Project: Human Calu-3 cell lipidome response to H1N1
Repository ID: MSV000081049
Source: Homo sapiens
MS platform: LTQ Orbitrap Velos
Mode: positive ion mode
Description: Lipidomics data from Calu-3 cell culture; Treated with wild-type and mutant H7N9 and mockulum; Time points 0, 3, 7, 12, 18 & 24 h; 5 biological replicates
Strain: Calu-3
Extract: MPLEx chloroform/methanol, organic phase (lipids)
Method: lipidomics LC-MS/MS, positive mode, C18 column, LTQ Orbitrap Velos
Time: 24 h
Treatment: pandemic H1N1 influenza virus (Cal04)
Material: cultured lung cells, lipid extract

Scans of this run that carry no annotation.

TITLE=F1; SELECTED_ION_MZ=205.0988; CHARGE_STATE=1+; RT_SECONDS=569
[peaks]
  187.1259:1000
  149.0118:839
  163.9612:756
  188.0657:518
  163.0990:381
  109.0957:146
  125.1337:144
  161.0266:94
  127.0391:89
  200.1409:81
  130.0411:63
  152.0766:48
  117.0382:42
  174.0930:35
  107.0458:24

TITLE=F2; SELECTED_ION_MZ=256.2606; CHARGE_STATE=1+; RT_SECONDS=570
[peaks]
  238.1767:1000
  239.1678:836
  221.1877:348
  203.1360:165
  220.2460:136
  196.0213:99
  214.9789:95
  157.1853:87
  197.1703:85
  213.9612:75
  239.9945:45
  213.1171:43
  210.1820:41
  127.1640:39
  172.0452:37
  199.0165:36
  154.1941:34
  125.1611:32
  158.1396:32
  114.0819:31
  240.9051:31
  167.0513:28
  215.8734:27
  128.1725:24
  148.0920:24
  212.0294:23
  123.1073:22

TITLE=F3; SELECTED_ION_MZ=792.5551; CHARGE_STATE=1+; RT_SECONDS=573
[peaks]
  607.6866:1000
  606.6293:256
  705.5481:224
  774.5176:216
  605.7386:213
  707.0758:105
  775.5472:98
  749.4923:75
  608.4894:66
  765.7887:58
  621.1495:58
  770.2543:55
  664.3483:55
  548.4580:45
  651.7124:43
  729.4581:43
  694.1992:42
  720.2640:41
  508.5296:39
  757.3810:36
  183.0820:34
  224.9262:33
  756.0327:32
  373.0194:32
  556.4474:32
  776.3920:31
  732.6283:30
  359.7419:28

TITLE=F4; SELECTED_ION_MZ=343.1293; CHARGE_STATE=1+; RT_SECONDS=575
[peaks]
  222.9661:1000
  104.9589:361
  221.0415:158
  240.1487:146
  325.0976:82
  231.0930:22

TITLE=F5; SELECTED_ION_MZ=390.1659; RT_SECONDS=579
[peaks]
  372.1676:1000
  334.2368:239
  373.2150:218
  333.2430:133
  335.1501:118
  329.2337:114
  325.1692:93
  343.1920:66
  330.1052:49
  332.2087:40
  223.1030:36
  327.0123:35
  304.8986:34
  345.2301:30
  370.8955:29
  362.8251:27
  354.2158:26
  271.1821:22
  269.2768:22
  232.2509:21

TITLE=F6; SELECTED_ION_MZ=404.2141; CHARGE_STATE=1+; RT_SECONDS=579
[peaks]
  374.2177:1000
  357.2159:553
  356.2074:420
  359.1951:219
  386.2173:151
  253.1667:138
  253.1304:103
  105.0324:87
  363.8954:67
  363.9545:51
  119.0843:48
  227.9248:47
  239.1527:39
  332.3285:38
  178.1150:35
  342.1483:31
  257.8737:30
  291.0669:30
  111.9855:30
  314.7124:27

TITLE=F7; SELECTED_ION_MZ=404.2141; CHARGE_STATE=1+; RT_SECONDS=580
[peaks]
  374.1699:1000
  387.2723:295
  357.1142:158
  386.0851:143
  359.3443:82
  395.7843:72
  375.2040:66
  221.1792:54
  344.0535:54
  369.3725:53
  340.2602:40
  297.2633:31
  341.2705:30
  376.4119:28
  318.8690:25
  345.0803:25
  377.1429:22
  165.0034:21
  372.1765:20

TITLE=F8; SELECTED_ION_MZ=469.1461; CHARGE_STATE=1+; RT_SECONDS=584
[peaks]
  451.3248:1000
  450.2836:614
  409.1158:387
  411.3187:247
  452.3266:166
  384.0253:149
  424.8910:146
  357.2052:123
  359.0270:97
  413.3238:92
  183.9964:85
  393.2449:83
  283.1495:73
  379.1723:71
  423.3549:69
  428.2352:66
  406.2221:62
  235.0725:60
  371.2434:59
  442.3945:57
  337.0266:55
  233.0299:49
  391.1845:49
  387.2422:49
  433.2953:48
  436.8252:48
  305.7120:47
  287.0824:46

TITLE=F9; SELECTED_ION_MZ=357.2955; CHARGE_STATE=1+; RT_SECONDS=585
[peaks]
  316.8546:1000

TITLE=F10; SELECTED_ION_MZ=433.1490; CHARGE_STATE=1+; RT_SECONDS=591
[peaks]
  377.0636:1000
  320.9335:798
  279.0826:324
  322.8738:315
  433.1468:266
  335.1664:174
  244.9304:134
  215.1199:118
  222.9441:114
  388.1405:112
  319.0074:62
  210.9075:44
  159.0865:38
  208.8808:30
  416.2813:25
  322.0292:24
  192.9827:20

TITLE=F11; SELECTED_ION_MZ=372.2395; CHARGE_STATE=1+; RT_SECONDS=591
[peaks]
  325.1164:1000
  356.1131:997
  260.1890:313
  355.1808:283
  354.0967:184
  259.1528:154
  242.0975:140
  252.0835:121
  241.2237:110
  327.2289:100
  146.9613:99
  128.9793:95
  205.1335:82
  269.3017:77
  337.1479:65
  148.0480:61
  283.3431:50
  329.9624:47
  250.0818:30
  336.0799:26
  313.9419:25
  234.1162:25
  328.2167:22

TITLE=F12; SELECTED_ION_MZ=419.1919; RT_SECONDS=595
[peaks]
  149.0214:1000
  200.0476:83
  389.1915:79
  185.1116:75
  187.0284:75
  167.8866:70
  353.3508:67
  171.0689:66
  93.0960:58

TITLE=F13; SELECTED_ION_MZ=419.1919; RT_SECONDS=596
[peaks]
  275.0171:1000
  293.1285:510
  127.0094:402
  85.0623:147
  148.9069:132
  401.1898:122
  359.1125:75
  373.7370:56
  390.1495:56
  71.0493:55
  363.1436:51
  402.2971:44
  345.2133:42
  391.6956:33
  265.2540:32
  411.0362:31
  378.1223:31
  289.2285:30
  383.3956:30
  300.7182:30
  166.9941:30
  251.0626:23
  309.0169:22
  73.9208:21
  247.2250:21

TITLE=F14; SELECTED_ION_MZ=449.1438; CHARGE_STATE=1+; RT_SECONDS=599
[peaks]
  393.0817:1000
  337.0198:587
  449.1387:329
  260.9889:246
  409.7832:241
  358.8951:111
  360.8940:70
  320.8524:70
  405.2174:63
  318.8512:62
  109.0754:54
  147.1161:50
  197.0528:49
  196.2102:42
  275.1919:42
  264.0408:39
  279.0472:38
  194.9858:38
  406.8070:36
  398.0276:35

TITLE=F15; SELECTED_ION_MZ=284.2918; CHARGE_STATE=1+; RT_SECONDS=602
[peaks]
  266.2256:1000
  267.1913:798
  238.0321:225
  224.1603:222
  248.2741:217
  256.2952:192
  252.1596:181
  241.1565:173
  242.9383:150
  239.1606:150
  222.1670:129
  268.1449:125
  249.2120:114
  242.1729:108
  226.1566:101
  223.0457:101
  164.0420:90
  169.0713:88
  130.0529:71
  175.1199:67
  200.0333:63
  189.1033:59
  134.1613:53
  224.8590:44
  144.0354:41
  236.1718:40
  185.1003:39
  138.0245:38

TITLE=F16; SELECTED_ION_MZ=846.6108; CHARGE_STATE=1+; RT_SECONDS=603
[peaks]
  661.6411:1000
  802.4884:123
  564.3201:106
  759.7510:104
  643.7869:95
  828.7772:67
  660.5692:60
  767.4194:57
  815.1901:54
  680.4470:54
  774.2661:48
  487.0972:47
  679.5551:47
  639.6632:47
  790.5229:45
  818.9653:45
  715.0975:44
  748.8510:44
  562.6215:40
  753.9374:38
  605.7938:38
  693.0704:35
  665.2631:34
  191.9506:33
  721.0090:32
  712.1194:32
  723.0363:31
  398.1632:30

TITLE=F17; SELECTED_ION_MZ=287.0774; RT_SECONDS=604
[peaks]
  176.9901:1000
  269.2118:236
  259.1400:106
  270.1925:64
  227.1773:57
  251.1938:49
  183.0960:49
  242.1902:46
  245.0861:45
  231.0955:30
  243.1747:30
  124.9427:26
  279.8513:26
  175.1910:23

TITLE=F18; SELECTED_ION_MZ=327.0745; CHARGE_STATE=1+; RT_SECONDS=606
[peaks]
  104.9910:1000
  207.0129:808
  250.9207:560
  205.0088:382
  309.1333:264
  249.0897:249
  206.0528:129
  223.0935:95
  221.0656:76
  174.9236:74
  129.0757:58
  253.1450:56
  267.0280:48
  220.0815:37
  291.1873:35
  310.1750:34
  235.1972:27
  285.2296:26
  231.0895:23
  176.9367:22
  249.7425:22
  225.1382:21

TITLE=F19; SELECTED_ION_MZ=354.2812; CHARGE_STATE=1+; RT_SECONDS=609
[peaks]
  103.0363:1000
  175.0112:893
  337.1970:439
  336.4124:74

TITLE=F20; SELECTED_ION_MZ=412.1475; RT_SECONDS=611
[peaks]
  351.1367:1000
  395.2357:152
  394.0921:134
  403.4842:29
  370.0228:27
  327.0473:26
  351.9620:25
  349.2523:21

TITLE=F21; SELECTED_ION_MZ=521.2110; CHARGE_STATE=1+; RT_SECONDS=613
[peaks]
  461.0993:1000
  504.3281:755
  503.3006:598
  512.9498:490
  491.2281:298
  465.1809:298
  477.3175:260
  449.1413:260
  408.9524:228
  512.3304:222
  328.8634:215
  513.8035:165
  452.1749:161
  461.8939:155
  397.2411:112
  505.3490:109
  462.7410:105
  459.0479:104
  478.2411:99
  335.3485:98
  485.2984:97
  343.3926:87
  400.0560:85
  445.2242:84
  436.7881:84
  470.1115:83
  494.0553:80
  392.2338:79

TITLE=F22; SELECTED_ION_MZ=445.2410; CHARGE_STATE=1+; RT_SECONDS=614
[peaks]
  429.0735:1000
  427.4005:332
  387.2757:197
  436.7321:151
  192.9223:98
  177.1902:85
  341.2763:63
  244.0068:51
  129.0186:51
  253.2450:46
  399.4872:46
  371.3337:44
  401.8864:44
  416.4102:43
  402.8698:42
  281.7462:40
  354.2794:38
  369.3740:38
  268.1459:36
  351.0706:33
  412.1662:31
  430.4634:30
  328.2371:29
  326.3692:28
  346.4096:24
  389.1663:21

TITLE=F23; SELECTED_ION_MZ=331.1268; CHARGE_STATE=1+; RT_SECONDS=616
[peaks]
  274.9879:1000
  174.9732:521
  252.9497:307
  231.1135:250
  271.2525:166
  313.2692:150
  255.0543:141
  314.2203:67
  227.0454:66
  315.1575:55
  299.0792:54
  210.1266:52
  181.1042:44
  101.0612:29
  303.2582:28
  208.2201:25
  177.0317:23
  211.2422:22
  209.1409:22
  301.1891:21

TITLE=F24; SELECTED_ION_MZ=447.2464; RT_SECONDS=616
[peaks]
  391.1028:1000
  407.7831:336
  358.8938:224
  353.1823:110
  259.0097:91
  149.0220:85
  335.0407:63
  318.8557:58
  179.0325:51
  356.8926:43
  190.1853:39
  161.0631:35
  375.7338:34
  407.1272:33
  250.2429:32
  312.9425:31
  191.0740:31
  128.9203:31
  315.6771:30
  262.8028:30
  403.8599:29
  276.2439:28
  227.7715:27

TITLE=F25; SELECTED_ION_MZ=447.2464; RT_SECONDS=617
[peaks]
  391.0606:1000
  431.1618:524
  289.1332:444
  307.1961:359
  429.2406:286
  141.1040:267
  99.0648:112
  387.2219:109
  353.2787:101
  430.3494:98
  403.1081:88
  389.1684:87
  167.0366:59
  311.1750:52
  335.1046:52
  317.2234:45
  411.1878:44
  330.9112:41
  385.8033:39
  287.1319:33
  405.9059:32
  355.1668:32
  401.3343:31
  329.2081:30
  148.9698:27
  335.7061:25
  286.0808:25
  275.0516:24

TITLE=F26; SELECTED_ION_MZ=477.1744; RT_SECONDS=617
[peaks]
  393.0817:1000
  337.0194:484
  260.9891:168
  421.1122:130
  449.1429:99
  477.1715:82
  289.0203:38
  147.1153:25

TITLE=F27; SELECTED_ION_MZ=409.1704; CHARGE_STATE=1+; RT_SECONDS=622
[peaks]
  409.1679:1000
  391.3380:806
  392.2088:634
  363.2633:187
  374.2213:185
  245.2580:140
  367.1688:114
  349.0794:101
  351.0659:83
  356.3110:83
  400.6966:59
  333.1032:58
  372.9870:52
  365.4127:51
  281.2086:51
  287.1810:49
  321.0933:47
  350.2644:42
  199.1198:41
  346.4109:40
  266.8836:39
  347.1855:39
  187.1132:37
  122.9612:35
  226.9513:35
  379.2500:33
  289.2151:31
  364.3329:30

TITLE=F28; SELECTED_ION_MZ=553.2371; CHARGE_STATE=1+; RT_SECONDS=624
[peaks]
  495.1863:1000
  535.0508:750
  493.2841:308
  536.1010:280
  479.1140:172
  528.2593:146
  409.2592:122
  497.0857:115
  468.0484:112
  508.7462:110
  410.3051:99
  371.1625:88
  376.9203:82
  408.2821:80
  296.9449:79
  491.2510:78
  515.6072:74
  435.2934:73
  379.7045:72
  265.2704:69
  537.8668:69
  541.1772:68
  477.1202:66
  536.8376:66
  492.3409:66
  469.7373:63
  523.1572:62
  517.5840:62

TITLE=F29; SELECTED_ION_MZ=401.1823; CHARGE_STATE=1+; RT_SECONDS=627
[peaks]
  361.9576:1000
  383.3280:396
  195.1358:256
  111.0426:209
  342.8195:207
  128.9523:206
  371.9544:205
  343.1316:176
  253.8844:161
  147.0032:152
  97.9314:150

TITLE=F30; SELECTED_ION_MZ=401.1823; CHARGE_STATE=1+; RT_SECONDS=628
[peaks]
  383.1671:1000
  393.0369:503
  340.9939:383
  356.7883:311
  257.2247:248
  384.2118:243
  365.2955:238
  265.0447:233
  301.0449:203
  343.1317:197
  199.0543:187
  299.1787:184
  255.1460:180
  195.0322:160
  314.9900:153
  369.2331:135
  316.1474:122
  363.0375:116
  249.1794:105
  366.2672:91
  263.1233:89
  311.3513:85
  279.3090:80
  338.6814:80
  285.0200:78
  231.0042:76
  325.0526:75
  358.9820:74

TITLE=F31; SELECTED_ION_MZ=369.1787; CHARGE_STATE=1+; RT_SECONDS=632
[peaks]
  313.1165:1000
  327.0746:344
  257.0546:238
  175.0135:79
  369.1772:47
  227.0443:46
  149.0218:24

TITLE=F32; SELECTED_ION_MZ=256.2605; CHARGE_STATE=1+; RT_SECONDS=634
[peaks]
  238.1939:1000
  239.1508:745
  220.2443:387
  210.2218:225
  212.2094:146
  214.0639:132
  177.0946:123
  197.0654:108
  203.1839:98
  123.1045:68
  178.0860:66
  211.1872:61
  129.0289:55
  196.0372:53
  241.1245:47
  158.0922:47
  228.0950:47
  173.1089:45
  195.1567:42
  227.0549:40
  150.9945:36
  215.0201:34
  159.0888:32
  221.1134:31
  128.0083:30
  126.0717:29
  230.0972:27
  200.2531:26

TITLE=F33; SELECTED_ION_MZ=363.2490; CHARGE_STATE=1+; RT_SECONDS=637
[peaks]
  247.0187:1000
  99.0618:327
  345.1376:280
  265.0751:174
  149.0371:170
  346.1658:71
  195.0773:47
  263.1400:34
  251.0874:29
  331.1342:27
  333.2681:26
  317.2480:25

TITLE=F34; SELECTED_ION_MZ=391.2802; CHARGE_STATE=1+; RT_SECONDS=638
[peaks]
  279.1047:1000
  148.9754:854
  113.1024:286
  261.0361:266
  167.0035:179
  71.0751:93
  373.1211:90
  358.3222:25

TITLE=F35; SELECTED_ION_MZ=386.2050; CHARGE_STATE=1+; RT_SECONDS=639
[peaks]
  105.0324:1000
  297.2383:131
  313.1185:128
  99.0007:97
  202.0563:86
  103.8691:81
  126.0490:78

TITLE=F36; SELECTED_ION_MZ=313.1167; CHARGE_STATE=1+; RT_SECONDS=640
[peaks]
  257.0229:1000
  83.0390:317
  205.0484:289
  174.9759:233
  295.2222:164
  267.2891:147
  253.1651:139
  193.0269:118
  239.0617:102
  227.1133:74
  271.2108:62
  285.1630:52
  149.0257:43
  230.9821:37
  183.1045:32
  296.2615:32
  268.9310:25
  283.2274:23
  221.1792:23
  228.1666:20

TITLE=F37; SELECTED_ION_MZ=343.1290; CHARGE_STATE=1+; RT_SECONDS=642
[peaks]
  223.0624:1000
  325.1733:295
  105.0793:247
  221.0784:245
  231.0945:190
  209.0598:143
  240.2392:102
  243.1428:101
  283.0530:89
  119.0387:63
  301.2621:46
  326.1755:43
  195.1872:38
  207.0366:33
  163.0340:32
  247.1118:27
  298.1984:26
  299.2334:23
  225.1028:22
  297.2610:21

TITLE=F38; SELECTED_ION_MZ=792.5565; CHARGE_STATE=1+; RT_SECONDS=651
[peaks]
  607.6722:1000
  775.5840:286
  705.5648:156
  606.6566:155
  605.7280:128
  774.2703:115
  694.9172:97
  707.6230:74
  692.1239:67
  760.4205:64
  700.2108:57
  725.2080:52
  525.3597:49
  385.3163:45
  529.3042:44
  651.4453:37
  656.4318:37
  492.1147:34
  703.1514:32
  754.7966:31
  608.3176:31
  589.5473:30
  720.7268:29
  730.3250:27
  740.4719:26
  308.2647:24
  425.5117:22
  749.9575:22

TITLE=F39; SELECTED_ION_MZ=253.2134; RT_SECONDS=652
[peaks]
  235.1322:1000
  217.1536:220
  192.9699:172
  211.0496:171
  195.0658:147
  207.1649:145
  137.0711:68
  111.1187:54
  197.1412:52
  169.0696:41
  151.1262:36
  179.1060:35
  225.1613:33
  141.1566:26
  175.0100:24
  209.1625:23
  113.1003:21
  177.0204:21

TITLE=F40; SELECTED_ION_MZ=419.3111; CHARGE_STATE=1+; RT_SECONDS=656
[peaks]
  275.0809:1000
  127.0823:515
  293.1483:444
  410.8140:233
  149.1562:159
  401.3854:129
  359.0768:92
  402.3783:76
  265.2529:53
  273.2321:42
  403.1623:40
  389.3371:40
  254.9813:33
  260.9336:33
  196.9350:32
  375.0704:31
  167.0448:27
  363.2575:27
  302.8051:27
  335.0590:25
  361.2785:24
  378.0456:23
  263.1717:23
  375.8477:22
  345.1054:20

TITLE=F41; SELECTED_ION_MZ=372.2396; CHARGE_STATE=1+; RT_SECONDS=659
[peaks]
  372.2387:1000
  187.0938:80
  111.0426:43
  140.9898:34
  246.9573:30
  356.2055:27
  357.2100:24
  169.0837:21
  105.0325:21
  358.2177:20
  138.9110:13
  243.1879:12
  122.9800:12
  129.0087:11
  149.9034:10

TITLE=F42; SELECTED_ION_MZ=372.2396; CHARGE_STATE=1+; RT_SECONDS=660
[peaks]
  357.0748:1000
  356.2072:759
  355.1792:374
  187.0933:181
  312.8965:116
  260.2485:111
  317.1249:107
  341.1432:99
  261.1964:95
  310.0644:88
  284.3369:70
  328.2295:70
  315.1111:58
  263.1278:58
  326.2690:55
  227.0749:49
  252.0524:42
  329.0709:37
  331.1248:33
  169.0170:32
  336.9888:28
  343.0561:28
  311.1880:27
  283.2844:27
  345.3060:25
  297.0993:25
  221.9021:24
  339.0501:24

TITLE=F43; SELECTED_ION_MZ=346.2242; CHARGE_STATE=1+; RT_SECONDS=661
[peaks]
  328.0254:1000
  329.1052:844
  301.7796:601
  286.1903:485
  311.1986:379
  304.9514:363
  227.2836:340
  310.2707:320
  183.1521:287
  261.0056:271
  283.0585:253
  300.2624:193
  164.1647:176
  108.0651:157
  175.1194:154
  271.1869:148
  303.3092:145
  287.0261:145
  293.3424:143
  181.9678:137
  269.0733:137
  127.0459:117
  237.9283:117
  283.8768:105
  189.0304:104
  200.1201:101
  314.1470:96
  184.9486:93

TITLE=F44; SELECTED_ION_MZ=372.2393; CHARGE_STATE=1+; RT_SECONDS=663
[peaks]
  356.0482:1000
  260.2392:402
  355.1583:314
  259.1612:275
  354.1402:204
  316.2326:120
  128.9963:118
  241.1740:109
  242.2047:100
  325.1548:95
  269.3051:94
  147.0206:93
  315.0938:66
  311.1705:63
  130.0244:53
  327.2640:39
  326.3213:38
  309.1679:37
  111.0951:33
  312.3763:33
  148.1180:32
  329.2061:28
  337.1590:26

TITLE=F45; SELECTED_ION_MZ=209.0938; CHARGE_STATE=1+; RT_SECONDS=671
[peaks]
  191.1673:1000
  131.0205:394
  152.9880:366
  180.9864:145
  167.0365:136
  151.1393:134
  163.0970:121
  149.0656:101
  121.0139:91
  105.1270:73
  192.1885:71
  99.0994:71
  193.0329:65
  135.1130:61
  130.0258:53
  173.2134:53
  111.1328:49
  109.0479:48
  95.0962:40
  165.1859:37
  137.0892:29
  139.1101:28
  72.0348:24
  164.1849:23
  138.1604:23
  115.0437:22
  168.1117:21
  123.0574:20

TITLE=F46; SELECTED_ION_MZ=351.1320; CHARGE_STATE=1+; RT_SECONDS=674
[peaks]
  333.1096:1000
  305.2255:604
  265.8360:184
  291.2075:165
  307.0274:165
  334.2772:149
  315.2244:76
  221.1213:75
  329.7456:73
  287.2284:65
  247.1086:65
  277.3142:63
  269.3071:58
  187.1093:51
  266.9823:39
  271.1364:38
  295.0626:36
  203.1306:36
  153.1202:34
  201.1283:33
  274.3078:33
  301.2775:32
  239.8301:31
  237.1237:30
  256.1922:27
  226.1996:26
  183.1185:24
  137.1046:24

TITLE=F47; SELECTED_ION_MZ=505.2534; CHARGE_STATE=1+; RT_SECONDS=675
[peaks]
  447.3105:1000
  488.4154:168
  487.3409:136
  496.5526:76
  460.7289:54
  469.2353:39
  449.2538:35
  419.9321:35
  408.3632:29
  452.3915:29
  377.3081:27
  473.2279:26
  445.1236:25
  443.9237:24
  462.1962:24
  448.2361:21

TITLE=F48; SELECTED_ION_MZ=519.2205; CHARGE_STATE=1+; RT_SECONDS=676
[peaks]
  463.1535:1000
  451.2049:442
  501.2453:138
  233.0738:80
  459.0025:69
  449.1255:61
  369.2342:51
  464.2914:37
  510.5595:34
  502.1480:28
  461.0161:26
  281.0894:21

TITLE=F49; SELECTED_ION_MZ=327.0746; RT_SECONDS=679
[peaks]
  250.9580:1000
  207.1246:583
  309.1157:354
  174.9847:219
  253.2275:149
  249.2173:129
  223.0591:96
  266.9893:87
  105.0284:62
  205.2556:61
  296.9398:51
  310.2282:50
  291.2219:46
  217.2118:46
  268.2537:46
  265.2802:43
  271.0982:40
  269.0149:37
  254.9552:35
  171.1198:31
  195.0807:31
  283.1285:28
  127.1095:28
  221.1751:28
  231.0974:27
  235.2132:27
  265.8969:27
  285.2434:27

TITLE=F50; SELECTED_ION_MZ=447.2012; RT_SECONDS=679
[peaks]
  447.2009:1000
  353.1836:265
  391.1379:148
  407.7849:57
  297.1215:29
  358.8935:24
  165.0288:21
  217.0969:16
  149.0219:12
  335.0760:9
  179.0316:8
  241.0599:8
  356.8963:8
  318.8532:8
  417.7792:8
  361.0203:7
  236.1151:6
  270.0432:5

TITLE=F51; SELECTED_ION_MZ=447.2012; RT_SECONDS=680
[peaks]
  391.0809:1000
  353.1972:431
  429.2613:256
  289.0264:244
  307.1104:212
  141.0977:201
  431.1163:197
  99.0871:113
  430.2221:97
  403.0793:85
  217.0388:47
  391.7195:39
  369.2897:38
  419.9514:37
  335.1029:36
  406.1252:34
  358.2979:32
  354.0901:30
  256.1908:28
  303.3446:25
  342.7217:24
  409.8531:24
  348.0081:23
  437.7826:22
  385.1075:21
  386.9317:21
  297.2364:21
  276.3377:20
